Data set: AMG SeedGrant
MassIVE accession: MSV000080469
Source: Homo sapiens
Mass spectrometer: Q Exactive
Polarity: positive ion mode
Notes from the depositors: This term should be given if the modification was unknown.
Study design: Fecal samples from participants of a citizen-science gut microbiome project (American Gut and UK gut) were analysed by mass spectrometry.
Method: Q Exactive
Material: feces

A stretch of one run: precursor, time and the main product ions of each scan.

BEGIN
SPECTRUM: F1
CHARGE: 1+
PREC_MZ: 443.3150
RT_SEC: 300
Peak m/z, Relative
103.0393, 24
145.1011, 20
149.1326, 17
159.1170, 16
163.1478, 18
171.1163, 17
173.1325, 56
175.1481, 39
177.1637, 100
185.1320, 18
187.1480, 50
189.1636, 66
199.1479, 16
201.1636, 17
361.2876, 16
379.2993, 33
407.2939, 52
425.3044, 62
END

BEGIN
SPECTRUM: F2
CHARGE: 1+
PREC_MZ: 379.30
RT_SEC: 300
Peak m/z, Relative
81.0704, 1
89.0602, 5
95.0861, 2
109.1018, 2
123.1170, 2
133.0861, 4
155.0102, 5
173.1320, 2
175.0755, 3
227.1791, 3
245.1900, 5
255.1738, 3
273.1845, 6
290.2110, 5
344.2583, 21
361.2845, 93
362.2685, 3
379.2955, 100
END

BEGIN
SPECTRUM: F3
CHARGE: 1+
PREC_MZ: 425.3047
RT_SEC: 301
Peak m/z, Relative
95.0860, 22
105.0702, 20
121.1012, 18
131.0856, 21
145.1010, 24
149.1323, 21
171.1166, 20
173.1324, 82
175.1479, 47
177.1636, 86
187.1479, 51
189.1636, 64
199.1480, 21
201.1636, 22
361.2895, 18
379.2988, 23
407.2932, 59
425.3037, 100
END

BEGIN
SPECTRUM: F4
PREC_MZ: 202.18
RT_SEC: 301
Peak m/z, Relative
156.1745, 7
174.1852, 100
184.1695, 37
202.1800, 89
END

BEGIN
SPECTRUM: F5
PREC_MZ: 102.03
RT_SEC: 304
Peak m/z, Relative
79.0185, 100
88.0237, 56
97.0289, 3
END

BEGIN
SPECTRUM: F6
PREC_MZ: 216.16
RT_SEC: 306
Peak m/z, Relative
76.0399, 8
90.0918, 3
95.0859, 2
96.0893, 4
142.1590, 41
156.1746, 1
162.1357, 1
170.1539, 67
174.1851, 8
188.1644, 100
198.1491, 6
198.1855, 1
216.1588, 20
END

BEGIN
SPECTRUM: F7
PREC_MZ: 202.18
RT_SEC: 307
Peak m/z, Relative
156.1745, 5
174.1852, 100
184.1695, 37
202.1800, 42
END

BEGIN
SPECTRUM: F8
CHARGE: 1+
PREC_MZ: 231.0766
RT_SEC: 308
Peak m/z, Relative
133.0760, 1
159.0551, 7
161.0708, 14
177.0657, 3
185.0708, 3
203.0814, 100
205.0606, 16
231.0763, 37
END

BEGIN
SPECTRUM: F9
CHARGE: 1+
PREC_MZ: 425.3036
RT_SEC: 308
Peak m/z, Relative
95.0859, 28
105.0701, 29
119.0858, 27
131.0856, 24
145.1009, 36
159.1167, 24
161.1324, 22
163.1478, 22
173.1324, 100
175.1481, 65
177.1635, 90
187.1479, 79
189.1636, 69
201.1637, 28
219.1372, 23
379.3009, 27
407.2894, 63
425.3043, 96
END

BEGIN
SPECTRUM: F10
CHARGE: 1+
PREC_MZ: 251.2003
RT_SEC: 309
Peak m/z, Relative
81.0704, 26
93.0703, 39
95.0859, 31
107.0858, 25
109.1015, 25
121.0650, 26
121.1014, 20
123.1168, 15
135.0804, 36
135.1167, 15
139.0752, 17
149.0959, 20
153.0909, 29
167.1064, 15
191.1792, 48
215.1792, 38
233.1897, 44
251.2003, 100
END

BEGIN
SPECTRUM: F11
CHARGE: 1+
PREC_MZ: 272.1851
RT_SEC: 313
Peak m/z, Relative
109.1012, 2
137.0960, 1
151.1481, 1
193.1585, 2
195.1378, 74
237.1484, 1
255.1588, 100
END

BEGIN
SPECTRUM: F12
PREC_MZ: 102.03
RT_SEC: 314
Peak m/z, Relative
79.0185, 100
88.0237, 49
97.0291, 1
END

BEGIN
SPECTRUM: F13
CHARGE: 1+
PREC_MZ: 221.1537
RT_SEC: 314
Peak m/z, Relative
81.0705, 17
93.0703, 8
95.0860, 15
105.0701, 11
107.0858, 7
109.0651, 47
111.0809, 4
113.0963, 23
123.0804, 7
143.0852, 4
147.1171, 6
161.1326, 30
165.0908, 4
175.1482, 37
185.1322, 37
203.1429, 50
203.1787, 4
221.1533, 100
END

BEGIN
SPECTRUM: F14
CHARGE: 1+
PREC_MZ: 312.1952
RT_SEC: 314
Peak m/z, Relative
107.0861, 1
109.1014, 1
121.1010, 1
135.1167, 1
159.0675, 1
172.0756, 3
184.0760, 1
188.0698, 1
198.0910, 3
210.0912, 1
216.1009, 1
224.1064, 1
225.1151, 2
247.9381, 1
252.1634, 1
252.2321, 7
294.1848, 40
312.1953, 100
END

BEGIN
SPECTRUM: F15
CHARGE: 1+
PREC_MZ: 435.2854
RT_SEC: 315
Peak m/z, Relative
81.0704, 1
95.0859, 1
109.1016, 1
119.0856, 1
121.0398, 6
135.1170, 3
139.0501, 20
153.1269, 2
159.1165, 1
177.1271, 1
178.1303, 1
217.1426, 1
238.1517, 1
279.2317, 2
298.1720, 2
391.2960, 1
417.2742, 18
435.2847, 100
END

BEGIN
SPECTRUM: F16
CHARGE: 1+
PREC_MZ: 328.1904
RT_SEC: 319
Peak m/z, Relative
95.0859, 1
133.0862, 2
159.0678, 2
160.0763, 1
172.0757, 2
183.0680, 14
184.0757, 6
185.0834, 7
196.0754, 2
198.0908, 2
200.0711, 1
216.1015, 4
222.0914, 4
223.0987, 2
282.1853, 4
298.1294, 2
310.1795, 95
328.1901, 100
END

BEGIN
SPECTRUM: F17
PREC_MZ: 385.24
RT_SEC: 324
Peak m/z, Relative
101.0584, 2
131.0836, 3
147.1169, 2
159.0799, 2
161.0959, 3
173.0961, 4
181.1206, 1
185.1322, 4
213.1272, 12
225.1264, 2
231.1378, 16
267.1745, 2
309.1855, 2
321.2209, 13
331.2054, 4
349.2158, 10
367.2264, 40
385.2371, 100
END

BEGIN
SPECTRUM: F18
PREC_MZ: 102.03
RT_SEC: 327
Peak m/z, Relative
79.0185, 100
88.0237, 49
97.0288, 3
END

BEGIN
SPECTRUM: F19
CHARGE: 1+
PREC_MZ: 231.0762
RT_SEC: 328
Peak m/z, Relative
133.0766, 1
159.0552, 6
161.0709, 13
177.0657, 3
185.0712, 3
203.0814, 100
205.0607, 15
231.0764, 37
END

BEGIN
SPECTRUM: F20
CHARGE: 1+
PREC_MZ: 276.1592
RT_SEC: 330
Peak m/z, Relative
97.1016, 41
107.0858, 33
109.1015, 8
125.0962, 94
127.1118, 32
132.0444, 28
134.0600, 60
146.0599, 18
160.0392, 27
162.0549, 21
174.0550, 10
174.0912, 6
176.0704, 13
178.0497, 48
230.1537, 13
240.1380, 12
258.1486, 100
276.1590, 30
END

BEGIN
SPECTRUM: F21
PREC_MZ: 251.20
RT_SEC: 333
Peak m/z, Relative
81.0704, 27
85.0654, 11
93.0703, 15
95.0859, 29
97.1015, 16
99.0808, 16
107.0858, 19
109.1015, 35
121.1013, 18
123.1169, 16
125.0962, 43
135.1168, 20
149.1323, 11
205.1947, 12
209.1171, 20
215.1795, 17
233.1900, 32
251.2002, 100
END

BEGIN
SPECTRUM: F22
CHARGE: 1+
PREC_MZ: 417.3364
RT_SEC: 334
Peak m/z, Relative
81.0704, 7
95.0857, 6
109.1014, 11
125.0960, 5
133.1009, 5
135.1170, 5
147.1165, 6
159.1166, 8
161.1320, 5
255.2105, 7
271.2059, 8
273.2208, 8
287.2007, 5
289.2158, 5
363.3048, 9
381.3156, 54
399.3270, 57
417.3361, 100
END

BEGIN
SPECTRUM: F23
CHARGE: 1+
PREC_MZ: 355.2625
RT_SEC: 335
Peak m/z, Relative
109.1013, 2
121.1012, 2
135.1168, 3
145.1011, 3
147.1167, 4
149.1322, 3
159.1167, 3
161.1324, 3
199.1478, 3
201.1635, 4
213.1635, 3
215.1792, 6
245.1534, 4
259.1690, 4
309.2571, 20
319.2419, 5
337.2520, 17
355.2628, 100
END

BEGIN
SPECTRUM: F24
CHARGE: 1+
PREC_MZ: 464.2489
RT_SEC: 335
Peak m/z, Relative
81.0705, 2
91.0547, 8
93.0702, 1
105.0702, 10
119.0857, 11
147.1167, 100
165.1272, 1
189.1639, 2
207.1378, 3
267.1585, 2
327.1797, 4
327.2146, 1
387.2004, 23
429.2995, 8
END

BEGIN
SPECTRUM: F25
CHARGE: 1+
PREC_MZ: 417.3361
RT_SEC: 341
Peak m/z, Relative
81.0704, 8
109.1014, 15
127.1117, 5
145.1011, 6
159.1167, 6
211.1481, 11
251.1794, 10
253.1945, 8
255.2104, 9
271.2053, 11
273.2206, 7
281.2264, 7
287.2000, 7
299.2366, 7
363.3046, 23
381.3150, 100
399.3256, 66
417.3363, 55
END

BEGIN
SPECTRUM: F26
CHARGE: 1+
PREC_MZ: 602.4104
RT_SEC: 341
Peak m/z, Relative
89.0602, 10
133.0859, 10
171.1378, 100
177.1121, 3
215.1640, 2
303.2155, 2
585.3837, 9
602.4100, 13
END

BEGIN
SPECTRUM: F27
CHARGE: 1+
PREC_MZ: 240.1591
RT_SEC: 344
Peak m/z, Relative
96.0448, 53
97.0290, 1
109.1014, 5
114.0552, 100
127.1118, 22
180.1467, 2
223.1319, 1
240.1591, 15
END

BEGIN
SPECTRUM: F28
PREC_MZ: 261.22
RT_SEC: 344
Peak m/z, Relative
81.0704, 5
95.0859, 5
107.0859, 4
109.1013, 5
121.1012, 7
131.0856, 9
133.1012, 6
135.1168, 5
145.1011, 6
147.1166, 7
159.1167, 9
161.1323, 8
173.1322, 11
187.1479, 6
201.1640, 4
217.1949, 6
243.2104, 84
261.2206, 100
END

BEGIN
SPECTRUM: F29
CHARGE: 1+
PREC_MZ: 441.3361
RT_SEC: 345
Peak m/z, Relative
81.0704, 12
95.0859, 25
109.1015, 18
119.0857, 31
121.1012, 19
135.1168, 12
147.1167, 13
149.1325, 20
161.1324, 15
175.1480, 26
177.1637, 71
187.1481, 12
189.1636, 100
191.1792, 27
203.1792, 68
231.2105, 13
395.3304, 19
441.3369, 92
END

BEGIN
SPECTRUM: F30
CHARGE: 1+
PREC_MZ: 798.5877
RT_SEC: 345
Peak m/z, Relative
309.2571, 12
337.2523, 4
355.2628, 17
373.2734, 39
391.2839, 100
408.3102, 9
END
